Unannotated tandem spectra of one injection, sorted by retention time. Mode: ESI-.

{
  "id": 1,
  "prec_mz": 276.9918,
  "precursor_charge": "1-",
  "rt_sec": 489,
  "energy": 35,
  "peaks": [[57.9855, 25], [61.9880, 55], [62.9082, 20], [107.8788, 20], [123.0483, 23], [170.9873, 26], [192.9892, 999], [208.9358, 25], [212.9957, 70]]
}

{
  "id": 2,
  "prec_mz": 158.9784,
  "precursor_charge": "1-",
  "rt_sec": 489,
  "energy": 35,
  "peaks": [[62.0226, 109], [68.9952, 181], [87.1226, 101], [102.9885, 999], [130.9834, 743], [153.0361, 103]]
}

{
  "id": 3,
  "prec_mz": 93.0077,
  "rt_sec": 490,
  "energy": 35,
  "peaks": [[52.7065, 767], [55.1095, 773], [55.3963, 703], [55.3979, 847], [60.7580, 841], [73.9707, 780], [82.6790, 757], [85.0327, 999]]
}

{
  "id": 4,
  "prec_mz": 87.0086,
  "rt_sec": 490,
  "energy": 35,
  "peaks": [[58.6153, 991], [70.1136, 999]]
}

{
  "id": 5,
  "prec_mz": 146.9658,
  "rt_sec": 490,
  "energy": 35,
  "peaks": [[61.9881, 999]]
}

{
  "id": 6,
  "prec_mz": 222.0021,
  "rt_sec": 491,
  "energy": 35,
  "peaks": [[53.9054, 38], [61.9881, 259], [68.8852, 41], [90.9640, 39], [93.0343, 861], [101.9406, 251], [102.9484, 52], [122.0823, 42], [137.0241, 999], [145.9303, 110], [162.8120, 42], [171.1912, 49]]
}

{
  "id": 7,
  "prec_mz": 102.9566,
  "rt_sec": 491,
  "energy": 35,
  "peaks": [[54.1640, 999], [56.6413, 901], [58.5460, 872], [69.2104, 837], [69.5475, 930], [73.2393, 799], [73.7391, 837], [83.7225, 805], [87.6987, 808], [95.8563, 901]]
}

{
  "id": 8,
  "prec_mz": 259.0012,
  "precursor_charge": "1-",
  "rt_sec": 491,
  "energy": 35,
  "peaks": [[61.9880, 279], [75.9595, 96], [97.9576, 90], [102.9485, 504], [146.9385, 447], [147.1037, 91], [154.9923, 999], [174.9983, 415], [191.9460, 146], [195.0042, 139], [198.9816, 117], [238.2675, 118], [242.8443, 91]]
}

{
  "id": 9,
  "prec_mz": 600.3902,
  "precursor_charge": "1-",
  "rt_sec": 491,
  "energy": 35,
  "peaks": [[52.9063, 153], [52.9127, 144], [61.9880, 440], [107.1210, 150], [146.9656, 233], [170.9539, 170], [174.9556, 175], [191.9458, 825], [206.8491, 188], [232.0033, 182], [232.8489, 173], [259.9333, 306], [295.0356, 180], [321.8434, 174], [328.8278, 186], [387.9890, 197], [411.0834, 180], [491.0114, 153], [517.4034, 170], [600.3885, 999]]
}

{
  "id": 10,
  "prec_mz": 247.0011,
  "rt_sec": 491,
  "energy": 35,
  "peaks": [[61.9880, 278], [63.9114, 150], [72.0493, 148], [92.9954, 999], [94.9947, 924], [102.9664, 160], [112.1180, 142], [113.0016, 181], [172.9654, 151], [176.9979, 814]]
}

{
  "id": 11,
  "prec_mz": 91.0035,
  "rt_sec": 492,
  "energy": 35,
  "peaks": [[50.4919, 764], [51.7223, 699], [66.5436, 999], [85.7840, 929]]
}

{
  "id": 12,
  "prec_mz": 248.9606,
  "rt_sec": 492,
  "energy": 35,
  "peaks": [[67.0307, 33], [92.9197, 59], [99.1295, 35], [112.9854, 999], [120.0972, 32], [131.0457, 36], [159.1936, 32]]
}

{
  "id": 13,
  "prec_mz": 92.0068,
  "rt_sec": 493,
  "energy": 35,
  "peaks": [[51.1777, 844], [52.2472, 845], [73.5693, 999]]
}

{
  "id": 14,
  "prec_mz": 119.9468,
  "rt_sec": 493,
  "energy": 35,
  "peaks": [[50.1414, 48], [51.0695, 51], [61.9881, 999], [83.6809, 59], [87.3928, 55], [101.0351, 57]]
}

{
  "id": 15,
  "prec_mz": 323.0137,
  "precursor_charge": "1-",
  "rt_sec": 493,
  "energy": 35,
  "peaks": [[52.0575, 117], [61.9881, 553], [67.9125, 78], [88.9066, 102], [102.9565, 148], [116.0684, 87], [119.9464, 370], [120.9871, 84], [124.1090, 98], [128.9955, 88], [146.8439, 89], [178.9923, 999], [198.9985, 934], [201.1230, 107], [219.0049, 520], [239.0115, 174], [241.2301, 87], [315.3927, 109]]
}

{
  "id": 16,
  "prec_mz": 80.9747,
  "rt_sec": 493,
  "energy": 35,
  "peaks": [[50.6035, 999], [61.0519, 839], [68.9027, 837]]
}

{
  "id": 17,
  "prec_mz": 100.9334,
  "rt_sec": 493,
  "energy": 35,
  "peaks": [[55.3669, 728], [60.3431, 714], [62.9830, 854], [63.7134, 730], [64.7625, 844], [65.0142, 853], [79.3981, 748], [88.9421, 999]]
}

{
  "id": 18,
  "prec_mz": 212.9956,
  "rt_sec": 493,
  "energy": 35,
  "peaks": [[71.8943, 256], [73.8771, 262], [168.9892, 238], [192.9891, 999]]
}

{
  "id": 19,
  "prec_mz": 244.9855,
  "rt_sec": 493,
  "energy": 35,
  "peaks": [[51.0575, 84], [61.9879, 190], [157.9386, 82], [180.9892, 999], [204.9896, 134]]
}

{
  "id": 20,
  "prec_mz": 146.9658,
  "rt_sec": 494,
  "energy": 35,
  "peaks": [[61.9881, 999]]
}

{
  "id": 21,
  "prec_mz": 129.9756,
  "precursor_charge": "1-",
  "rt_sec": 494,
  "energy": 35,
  "peaks": [[50.6519, 11], [61.9881, 999]]
}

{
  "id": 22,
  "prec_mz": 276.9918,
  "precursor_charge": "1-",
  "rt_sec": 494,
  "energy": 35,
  "peaks": [[53.0428, 20], [61.9880, 38], [64.0599, 25], [155.0005, 23], [166.1454, 22], [170.9866, 47], [181.0047, 23], [192.9891, 999], [208.9370, 23], [212.9956, 133]]
}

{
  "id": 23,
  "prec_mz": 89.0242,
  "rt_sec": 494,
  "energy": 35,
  "peaks": [[51.7952, 113], [55.7736, 139], [79.6139, 135], [80.7785, 140], [89.0241, 999]]
}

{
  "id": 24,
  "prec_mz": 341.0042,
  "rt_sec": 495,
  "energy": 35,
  "peaks": [[56.0191, 52], [61.9879, 172], [75.9888, 58], [103.9485, 48], [115.0312, 51], [135.1325, 51], [146.9653, 94], [151.9789, 58], [216.9892, 999], [236.9958, 423], [279.8357, 49], [286.8562, 51]]
}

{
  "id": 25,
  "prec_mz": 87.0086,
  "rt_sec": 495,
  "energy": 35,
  "peaks": [[51.4331, 856], [54.3443, 821], [58.2111, 824], [63.3910, 948], [66.8628, 999], [67.1935, 820], [70.3243, 809], [83.5697, 850], [85.4531, 869]]
}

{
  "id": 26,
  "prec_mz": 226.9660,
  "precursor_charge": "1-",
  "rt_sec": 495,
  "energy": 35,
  "peaks": [[61.9878, 133], [79.0180, 109], [82.0106, 129], [91.9770, 101], [92.9955, 636], [102.9885, 588], [130.9834, 999], [142.9921, 680], [158.9781, 446], [162.9983, 449]]
}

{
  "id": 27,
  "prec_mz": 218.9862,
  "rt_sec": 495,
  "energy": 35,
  "peaks": [[66.9112, 329], [87.0624, 371], [149.9791, 488], [149.9862, 471], [150.0002, 583], [150.0074, 484], [150.0211, 343], [154.9469, 929], [218.9862, 999]]
}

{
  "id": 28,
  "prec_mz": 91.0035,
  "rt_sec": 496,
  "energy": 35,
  "peaks": [[50.6281, 837], [52.8156, 861], [57.1018, 999], [67.0893, 858], [80.0094, 854], [87.0497, 835]]
}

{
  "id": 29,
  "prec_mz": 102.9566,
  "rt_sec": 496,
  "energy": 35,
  "peaks": [[66.2071, 956], [97.6833, 999]]
}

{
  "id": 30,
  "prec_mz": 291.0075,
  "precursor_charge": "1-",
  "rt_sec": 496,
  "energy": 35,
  "peaks": [[61.9880, 106], [88.8855, 51], [92.9954, 50], [116.9956, 309], [129.1329, 47], [156.1227, 54], [156.1328, 53], [166.9922, 496], [186.9986, 999], [207.0048, 352]]
}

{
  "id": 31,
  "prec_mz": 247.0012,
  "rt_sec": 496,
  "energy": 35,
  "peaks": [[68.0002, 116], [68.9954, 246], [92.9954, 999], [94.9945, 528], [97.8912, 145], [113.0015, 286], [113.0784, 123], [120.1245, 131], [176.9978, 840], [220.2583, 124]]
}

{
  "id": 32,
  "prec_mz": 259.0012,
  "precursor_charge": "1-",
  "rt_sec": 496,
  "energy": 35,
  "peaks": [[50.9860, 116], [58.9586, 182], [61.9879, 370], [86.0193, 99], [102.9485, 804], [146.9381, 444], [154.9923, 999], [170.9874, 130], [171.1171, 100], [174.9987, 527], [191.9460, 123], [201.2276, 115]]
}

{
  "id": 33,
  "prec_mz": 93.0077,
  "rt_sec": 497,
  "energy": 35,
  "peaks": [[66.8762, 836], [67.0253, 846], [71.0335, 999], [83.7972, 953]]
}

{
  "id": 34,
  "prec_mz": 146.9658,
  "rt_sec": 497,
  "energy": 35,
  "peaks": [[61.9881, 999]]
}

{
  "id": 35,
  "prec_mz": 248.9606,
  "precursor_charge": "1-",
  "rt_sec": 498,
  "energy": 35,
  "peaks": [[92.9197, 68], [112.9853, 999], [116.9954, 35], [125.1660, 34], [126.0100, 36], [142.9519, 33], [164.9964, 43]]
}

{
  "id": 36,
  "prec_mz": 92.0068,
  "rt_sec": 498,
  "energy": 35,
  "peaks": [[50.4241, 999], [57.2221, 985], [64.6839, 848]]
}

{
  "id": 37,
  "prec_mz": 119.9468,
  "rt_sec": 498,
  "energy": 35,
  "peaks": [[54.0383, 39], [55.2505, 48], [61.9881, 999], [67.4252, 49], [69.6465, 47], [72.2974, 55], [75.5114, 39], [111.7684, 39], [111.8819, 43]]
}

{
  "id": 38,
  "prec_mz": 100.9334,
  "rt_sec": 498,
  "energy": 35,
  "peaks": [[65.7320, 743], [67.2865, 784], [76.1181, 999], [84.4860, 815], [95.6312, 856]]
}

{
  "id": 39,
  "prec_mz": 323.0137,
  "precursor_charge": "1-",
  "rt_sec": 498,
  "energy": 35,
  "peaks": [[57.9313, 110], [61.9881, 641], [90.0366, 105], [102.9564, 121], [119.9466, 640], [132.9678, 118], [178.9923, 926], [192.9891, 310], [198.9988, 999], [219.0048, 492], [256.9851, 152], [309.8404, 129]]
}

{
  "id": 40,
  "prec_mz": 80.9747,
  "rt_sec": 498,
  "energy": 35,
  "peaks": [[51.0518, 997], [51.0877, 923], [51.9347, 999], [55.7148, 974], [60.1095, 950]]
}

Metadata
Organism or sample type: Vibrio cholerae
Mass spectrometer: Thermo Fusion Orbitrap
Sample: method: rp neg; material: bacterial cells; strain: N16961 background; sample source: Bacterial origin; factor: mutanat
Title: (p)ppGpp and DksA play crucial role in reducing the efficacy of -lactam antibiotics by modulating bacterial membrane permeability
